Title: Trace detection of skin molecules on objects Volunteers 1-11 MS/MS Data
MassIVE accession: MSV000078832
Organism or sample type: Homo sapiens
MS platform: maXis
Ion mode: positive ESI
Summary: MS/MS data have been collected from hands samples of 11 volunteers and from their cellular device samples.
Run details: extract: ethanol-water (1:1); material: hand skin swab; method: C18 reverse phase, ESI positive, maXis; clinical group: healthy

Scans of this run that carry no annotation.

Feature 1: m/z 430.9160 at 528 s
  87.0469,9
  90.9766,10
  108.9870,8
  122.1019,7
  135.0517,8
  142.1292,7
  158.9683,11
  226.9513,100
  263.2252,7
  338.3404,9
  356.3250,7
  388.3511,7
  400.2858,7
  429.3683,9

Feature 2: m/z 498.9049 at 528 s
  90.9721,17
  101.9816,21
  135.0587,20
  156.9882,25
  158.9652,17
  173.0173,21
  175.9755,19
  200.7752,18
  219.1751,16
  226.9514,100
  228.9512,16
  362.9305,27
  431.9290,17
  496.2487,18

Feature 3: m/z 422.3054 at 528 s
  145.9458,74
  216.9196,60
  218.9160,75
  226.9514,61
  241.9600,54
  288.9248,70
  350.3024,49
  352.7972,51
  355.6720,100
  376.3156,54
  377.2109,54
  403.1559,68
  416.1091,35
  420.3105,53

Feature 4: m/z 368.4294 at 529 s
  135.0517,18
  252.8743,12
  255.0612,29
  259.1560,16
  308.3306,15
  324.3251,8
  329.1749,27
  344.3423,22
  353.2979,5
  366.4118,27
  368.4270,100

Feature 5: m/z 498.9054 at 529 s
  90.9773,72
  156.9856,24
  158.9617,71
  158.9855,27
  159.0256,24
  202.7809,32
  226.9518,100
  227.9530,38
  235.1344,25
  248.2619,30
  360.3266,24
  362.9291,42
  432.3875,23
  497.3831,41

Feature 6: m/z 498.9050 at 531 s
  90.9784,40
  158.9652,57
  178.1428,31
  184.8950,25
  190.9750,18
  202.9423,23
  219.1219,23
  226.9530,100
  252.8835,22
  362.9291,24
  365.1372,23
  430.9096,33
  496.3767,24
  496.8155,33

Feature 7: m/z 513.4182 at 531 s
  82.0583,14
  158.9629,13
  184.8842,7
  243.9375,8
  272.2489,8
  311.9343,8
  339.7515,7
  347.7495,8
  468.3495,9
  471.5055,10
  488.6614,10
  510.3519,12
  511.3274,14
  513.4128,100

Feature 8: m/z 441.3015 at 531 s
  197.0332,18
  216.9223,12
  298.0075,12
  304.8999,11
  315.1602,13
  359.3080,11
  371.2126,12
  399.2515,16
  401.2967,16
  407.3033,19
  424.3688,12
  434.3542,2
  441.2961,100

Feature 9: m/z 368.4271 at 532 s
  210.1854,28
  216.9252,22
  244.0494,19
  301.2160,8
  331.1839,19
  358.8670,22
  366.1412,16
  366.6932,17
  368.4258,100

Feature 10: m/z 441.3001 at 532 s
  158.9631,28
  226.9515,36
  306.9005,33
  307.8489,30
  334.0971,13
  406.2248,39
  438.4972,12
  441.2975,100

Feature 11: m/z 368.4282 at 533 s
  76.9761,13
  87.0525,16
  136.0475,15
  252.8807,13
  349.0084,6
  368.4267,100

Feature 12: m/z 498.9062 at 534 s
  90.9805,18
  158.9651,32
  226.9531,100
  252.8705,14
  294.9346,16
  295.0891,14
  341.1970,19
  362.9287,30
  362.9557,21
  441.3043,16
  442.2942,13
  444.3880,14
  465.3066,14
  497.3126,18

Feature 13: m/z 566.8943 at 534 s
  158.9669,49
  159.9648,23
  226.9523,100
  252.8834,20
  294.9497,22
  342.3147,20
  352.8898,19
  362.9297,33
  363.9254,24
  430.9150,69
  498.9005,19
  564.3775,24
  564.6044,28
  565.2898,21

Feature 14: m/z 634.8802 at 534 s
  139.0515,24
  153.0901,21
  158.9631,52
  159.9689,20
  201.9630,20
  226.9540,100
  235.1280,23
  362.9242,63
  406.3268,24
  430.9111,55
  444.3125,21
  498.8954,23
  632.3340,29
  634.8822,28

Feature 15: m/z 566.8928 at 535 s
  85.8962,10
  90.9736,20
  135.0512,9
  158.9652,10
  226.9507,100
  227.9568,10
  235.1245,10
  362.9261,28
  407.4065,11
  430.9127,23
  434.9085,10
  564.3813,11
  564.8586,20
  564.9248,10

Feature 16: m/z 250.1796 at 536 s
  163.0532,4
  250.1785,100

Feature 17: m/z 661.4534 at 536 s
  226.9474,29
  277.1758,14
  322.2212,19
  438.2893,20
  455.1937,14
  608.3831,15
  626.8535,18
  631.1682,15
  640.6522,22
  641.0096,15
  642.8943,19
  649.0765,18
  658.7673,15
  661.4464,100

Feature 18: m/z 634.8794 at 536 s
  156.9878,14
  158.9645,25
  226.9514,100
  242.9937,13
  247.1220,15
  276.1840,17
  360.3146,24
  362.9271,52
  365.2581,15
  420.1870,14
  430.9059,32
  439.7752,13
  498.8990,24
  593.0969,16

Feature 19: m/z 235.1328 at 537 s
  212.0142,32
  213.0145,40
  218.0012,8
  235.1321,100

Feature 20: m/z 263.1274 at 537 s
  96.0936,33
  137.0580,29
  210.1706,20
  218.9095,29
  263.1283,100

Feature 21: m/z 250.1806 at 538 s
  249.1523,24
  249.1830,26
  249.2214,24
  250.1760,100

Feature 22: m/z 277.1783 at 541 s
  133.0986,27
  149.0227,23
  176.1414,28
  212.0231,31
  235.1677,25
  245.8546,18
  277.1774,100

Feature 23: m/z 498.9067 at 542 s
  158.9648,26
  170.0345,10
  201.2147,13
  226.9512,100
  226.9839,13
  252.8896,12
  289.1542,12
  294.9321,16
  362.9303,28
  393.2887,12
  397.0328,11
  399.2392,12
  434.8887,10
  496.2523,15

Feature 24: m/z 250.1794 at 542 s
  249.1116,28
  249.1430,61
  249.1870,49
  249.2309,35
  249.9065,28
  250.1778,100

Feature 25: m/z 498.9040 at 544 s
  90.9766,44
  158.9619,57
  190.9007,14
  226.0800,16
  226.9516,100
  227.9559,17
  252.8829,14
  298.9937,13
  320.8615,17
  362.9270,64
  362.9717,20
  398.6555,13
  431.9160,14
  457.3190,14

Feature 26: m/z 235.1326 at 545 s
  75.2634,42
  107.9699,27
  113.3655,39
  235.1309,100

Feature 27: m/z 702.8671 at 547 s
  101.1239,16
  226.9496,100
  293.6945,19
  362.9250,19
  430.9182,67
  498.9112,16
  501.9012,16
  527.4372,15
  566.8867,21
  582.8227,15
  689.8575,16
  699.7231,15
  700.4395,17
  700.8975,19

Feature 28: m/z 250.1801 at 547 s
  107.9701,20
  123.0754,27
  184.8982,32
  193.1419,40
  209.1176,32
  250.1790,100

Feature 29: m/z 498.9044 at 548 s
  90.9769,46
  158.9622,65
  184.8870,17
  226.9527,100
  227.9663,37
  228.9545,21
  246.1637,19
  252.8678,16
  320.8706,19
  362.9275,48
  366.9067,19
  404.2867,19
  412.3686,24
  444.3804,30

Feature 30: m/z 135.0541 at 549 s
  80.0831,30
  121.0841,21
  135.0538,100
